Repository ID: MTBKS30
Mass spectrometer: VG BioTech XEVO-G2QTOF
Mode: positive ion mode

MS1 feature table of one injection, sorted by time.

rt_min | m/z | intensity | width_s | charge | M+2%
11.21 | 532.321 | 1.9e2 | 21 | - | -
11.21 | 459.300 | 1.6e2 | 9 | - | -
11.23 | 473.318 | 3.1e2 | 5 | - | -
11.23 | 349.178 | 2.6e2 | 7 | - | -
11.23 | 451.286 | 2.2e2 | 11 | - | -
11.23 | 212.164 | 1.6e2 | 7 | - | -
11.23 | 163.110 | 1.5e2 | 10 | - | -
11.24 | 661.404 | 4.1e2 | 13 | - | -
11.24 | 207.154 | 3.4e2 | 11 | - | -
11.24 | 170.095 | 2.7e2 | 8 | - | -
11.24 | 561.367 | 2.5e2 | 6 | - | -
11.24 | 347.179 | 1.8e2 | 14 | - | -
11.24 | 297.246 | 1.3e2 | 13 | - | -
11.24 | 212.130 | 1.3e2 | 14 | - | -
11.24 | 503.342 | 1.2e2 | 8 | - | -
11.28 | 279.098 | 2.4e2 | 9 | - | -
11.28 | 621.261 | 1.9e2 | 8 | - | -
11.28 | 293.214 | 1.2e2 | 9 | - | -
11.29 | 189.963 | 2.7e2 | 11 | - | -
11.29 | 423.307 | 2.4e2 | 5 | - | -
11.29 | 140.106 | 1.8e2 | 16 | - | -
11.29 | 429.240 | 1.5e2 | 12 | - | -
11.29 | 195.122 | 1.3e2 | 16 | - | -
11.31 | 335.202 | 2.8e2 | 15 | - | -
11.31 | 182.187 | 1.8e2 | 12 | - | -
11.31 | 381.246 | 1.7e2 | 6 | - | -
11.31 | 633.438 | 1.4e2 | 5 | - | -
11.32 | 112.088 | 3.2e2 | 11 | - | -
11.32 | 662.416 | 2.8e2 | 7 | - | -
11.32 | 187.127 | 2.4e2 | 13 | - | -
11.32 | 169.084 | 1.9e2 | 7 | - | -
11.32 | 650.124 | 1.3e2 | 4 | - | -
11.32 | 281.256 | 1.3e2 | 11 | - | -
11.33 | 200.166 | 3.5e2 | 11 | - | -
11.33 | 299.703 | 3.1e2 | 7 | - | -
11.33 | 236.139 | 2.4e2 | 23 | - | -
11.33 | 233.078 | 2.1e2 | 16 | - | -
11.33 | 235.185 | 1.6e2 | 9 | - | -
11.33 | 315.190 | 1.2e2 | 9 | - | -
11.33 | 336.053 | 1.2e2 | 8 | - | -
11.35 | 527.248 | 2.7e2 | 9 | - | -
11.35 | 589.254 | 1.6e2 | 5 | - | -
11.36 | 565.148 | 2.8e2 | 14 | - | -
11.36 | 365.175 | 2.7e2 | 5 | - | -
11.36 | 236.965 | 2.3e2 | 9 | - | -
11.36 | 184.133 | 2.3e2 | 25 | - | -
11.36 | 227.179 | 1.8e2 | 7 | - | -
11.36 | 283.171 | 1.3e2 | 5 | - | -
11.37 | 381.162 | 1.4e2 | 9 | - | -
11.41 | 622.276 | 2.4e2 | 7 | - | -
11.41 | 639.278 | 2.4e2 | 6 | - | -
11.41 | 509.213 | 1.7e2 | 7 | - | -
11.42 | 289.135 | 3.9e2 | 12 | - | -
11.42 | 610.289 | 3.8e2 | 5 | - | -
11.43 | 102.093 | 2.4e2 | 6 | - | -
11.43 | 631.115 | 2.3e2 | 15 | - | -
11.43 | 231.102 | 2.1e2 | 9 | - | -
11.43 | 528.240 | 1.4e2 | 7 | - | -
11.43 | 610.194 | 1.2e2 | 11 | - | -
11.45 | 254.157 | 2.5e2 | 11 | - | -
11.45 | 351.199 | 1.8e2 | 16 | - | -
11.45 | 236.956 | 1.2e2 | 8 | - | -
11.46 | 365.169 | 2.8e2 | 4 | - | -
11.46 | 633.105 | 1.3e2 | 8 | - | -
11.48 | 354.413 | 2.5e2 | 15 | - | -
11.48 | 399.200 | 1.2e2 | 5 | - | -
11.49 | 184.984 | 2.1e2 | 21 | - | -
11.49 | 432.252 | 1.6e2 | 4 | - | -
11.51 | 1029.666 | 4.0e2 | 7 | - | -
11.51 | 167.034 | 3.4e2 | 5 | - | -
11.51 | 480.325 | 2.8e2 | 8 | - | -
11.51 | 541.221 | 2.2e2 | 14 | - | -
11.51 | 381.169 | 1.9e2 | 27 | - | -
11.51 | 987.675 | 1.5e2 | 9 | - | -
11.51 | 425.163 | 1.4e2 | 17 | - | -
11.51 | 943.586 | 1.3e2 | 8 | - | -
11.54 | 501.838 | 3.9e2 | 9 | 2 | -
11.54 | 811.532 | 3.8e2 | 10 | - | -
11.54 | 899.602 | 3.6e2 | 7 | - | -
11.54 | 468.275 | 2.9e2 | 10 | - | -
11.54 | 723.478 | 2.7e2 | 13 | - | -
11.54 | 282.292 | 1.5e2 | 9 | - | -
11.54 | 355.416 | 1.5e2 | 6 | - | -
11.54 | 326.375 | 1.5e2 | 11 | - | -
11.54 | 920.692 | 1.4e2 | 8 | - | -
11.54 | 236.148 | 1.3e2 | 10 | - | -
11.56 | 788.607 | 3.4e2 | 6 | - | -
11.56 | 701.552 | 2.5e2 | 5 | - | -
11.56 | 523.859 | 2.1e2 | 9 | - | -
11.56 | 1030.688 | 1.4e2 | 13 | - | -
11.58 | 876.659 | 2.8e2 | 11 | 1 | -
11.58 | 607.304 | 2.7e2 | 11 | - | -
11.58 | 281.292 | 2.6e2 | 4 | - | -
11.58 | 811.544 | 2.4e2 | 10 | - | -
11.58 | 833.642 | 1.7e2 | 7 | - | -
11.58 | 499.343 | 1.5e2 | 11 | - | -
11.59 | 363.156 | 2.3e2 | 19 | - | -
11.59 | 657.546 | 2.1e2 | 9 | - | -
11.59 | 811.574 | 1.6e2 | 9 | - | -
11.59 | 986.640 | 1.6e2 | 9 | - | -
11.59 | 187.130 | 1.2e2 | 9 | - | -
11.61 | 744.588 | 4.0e2 | 5 | 1 | -
11.61 | 458.341 | 2.9e2 | 4 | - | -
11.61 | 234.965 | 2.5e2 | 9 | - | -
11.61 | 242.287 | 1.8e2 | 12 | - | -
11.61 | 231.097 | 1.3e2 | 13 | - | -
11.63 | 502.363 | 3.1e2 | 12 | 1 | -
11.63 | 568.492 | 2.6e2 | 7 | - | -
11.63 | 235.184 | 1.4e2 | 9 | - | -
11.63 | 198.156 | 1.3e2 | 12 | - | -
11.67 | 351.193 | 3.0e2 | 14 | - | -
11.67 | 508.453 | 1.3e2 | 9 | - | -
11.67 | 480.432 | 2.3e2 | 5 | - | -
11.67 | 788.628 | 1.2e2 | 10 | - | -
11.68 | 854.549 | 3.3e2 | 13 | - | -
11.68 | 526.221 | 2.6e2 | 14 | - | -
11.68 | 363.150 | 2.2e2 | 8 | - | -
11.68 | 369.197 | 1.7e2 | 8 | - | -
11.68 | 383.187 | 1.6e2 | 5 | - | -
11.68 | 326.380 | 1.5e2 | 8 | - | -
11.68 | 191.962 | 1.3e2 | 5 | - | -
11.70 | 501.364 | 3.5e2 | 6 | - | -
11.70 | 279.097 | 2.0e2 | 5 | - | -
11.70 | 855.592 | 1.4e2 | 5 | - | -
11.70 | 899.571 | 1.4e2 | 4 | - | -
11.71 | 526.233 | 3.6e2 | 12 | - | -
11.71 | 854.576 | 3.4e2 | 6 | - | -
11.71 | 607.283 | 2.5e2 | 8 | - | -
11.71 | 608.289 | 2.2e2 | 5 | - | -
11.71 | 409.159 | 2.2e2 | 4 | - | -
11.71 | 766.529 | 1.8e2 | 9 | - | -
11.71 | 379.150 | 1.4e2 | 5 | - | -
11.71 | 591.406 | 1.4e2 | 3 | - | -
11.71 | 284.322 | 1.3e2 | 11 | - | -
11.71 | 273.112 | 1.2e2 | 6 | - | -
11.72 | 353.209 | 3.3e2 | 4 | - | -
11.72 | 202.178 | 2.4e2 | 8 | - | -
11.72 | 122.924 | 2.3e2 | 6 | - | -
11.72 | 235.180 | 2.2e2 | 11 | - | -
11.72 | 722.486 | 1.8e2 | 8 | - | -
11.72 | 351.204 | 1.7e2 | 8 | - | -
11.72 | 136.022 | 1.6e2 | 12 | - | -
11.72 | 139.912 | 1.5e2 | 5 | - | -
11.72 | 788.605 | 1.4e2 | 4 | - | -
11.72 | 458.266 | 1.3e2 | 11 | - | -
11.73 | 143.126 | 3.0e2 | 5 | - | -
11.73 | 527.246 | 2.3e2 | 6 | - | -
11.73 | 766.493 | 1.5e2 | 4 | - | -
11.73 | 333.165 | 1.4e2 | 5 | - | -
11.73 | 200.128 | 1.4e2 | 9 | - | -
11.74 | 236.141 | 2.9e2 | 14 | - | -
11.74 | 198.147 | 1.7e2 | 16 | - | -
11.74 | 184.133 | 1.6e2 | 5 | - | -
11.75 | 351.190 | 4.0e2 | 6 | - | -
11.75 | 527.229 | 2.3e2 | 5 | - | -
11.75 | 458.277 | 2.2e2 | 8 | - | -
11.75 | 809.562 | 1.9e2 | 5 | - | -
11.75 | 251.182 | 1.9e2 | 10 | - | -
11.75 | 140.107 | 1.8e2 | 4 | - | -
11.75 | 135.085 | 1.7e2 | 9 | - | -
11.76 | 367.187 | 3.7e2 | 19 | - | -
11.76 | 637.404 | 2.9e2 | 15 | 1 | -
11.76 | 202.181 | 2.7e2 | 7 | - | -
11.76 | 111.019 | 2.4e2 | 4 | - | -
11.76 | 429.250 | 2.3e2 | 8 | - | -
11.76 | 545.372 | 1.6e2 | 5 | - | -
11.76 | 502.351 | 1.5e2 | 6 | - | -
11.76 | 369.205 | 1.4e2 | 10 | - | -
11.76 | 501.340 | 1.4e2 | 5 | - | -
11.76 | 337.208 | 1.3e2 | 6 | - | -
11.77 | 365.180 | 3.9e2 | 6 | - | -
11.77 | 589.404 | 3.0e2 | 5 | - | -
11.77 | 399.190 | 2.5e2 | 11 | - | -
11.77 | 170.092 | 2.2e2 | 6 | - | -
11.77 | 638.425 | 1.5e2 | 6 | - | -
11.77 | 375.211 | 1.5e2 | 6 | - | -
11.77 | 142.096 | 1.4e2 | 22 | - | -
11.80 | 233.079 | 2.9e2 | 13 | - | -
11.80 | 236.147 | 2.5e2 | 7 | - | -
11.80 | 242.283 | 2.4e2 | 14 | - | -
11.80 | 353.203 | 2.3e2 | 7 | - | -
11.80 | 115.085 | 1.8e2 | 5 | - | -
11.80 | 187.125 | 1.7e2 | 8 | - | -
11.80 | 282.223 | 1.3e2 | 4 | - | -
11.81 | 112.088 | 3.4e2 | 4 | - | -
11.81 | 143.122 | 2.3e2 | 5 | - | -
11.81 | 541.227 | 1.8e2 | 2 | - | -
11.81 | 429.229 | 1.3e2 | 8 | - | -
11.83 | 254.153 | 2.8e2 | 29 | - | -
11.83 | 200.167 | 2.1e2 | 4 | - | -
11.83 | 277.104 | 1.6e2 | 8 | - | -
11.83 | 284.332 | 1.6e2 | 13 | - | -
11.84 | 816.496 | 2.8e2 | 7 | - | -
11.84 | 86.078 | 1.3e2 | 11 | - | -
11.85 | 707.384 | 3.8e2 | 7 | 1 | -
11.85 | 189.959 | 1.9e2 | 6 | - | -
11.85 | 809.546 | 1.7e2 | 4 | - | -
11.86 | 769.369 | 2.8e2 | 7 | - | -
11.86 | 242.278 | 2.1e2 | 7 | - | -
11.86 | 898.454 | 1.9e2 | 5 | - | -
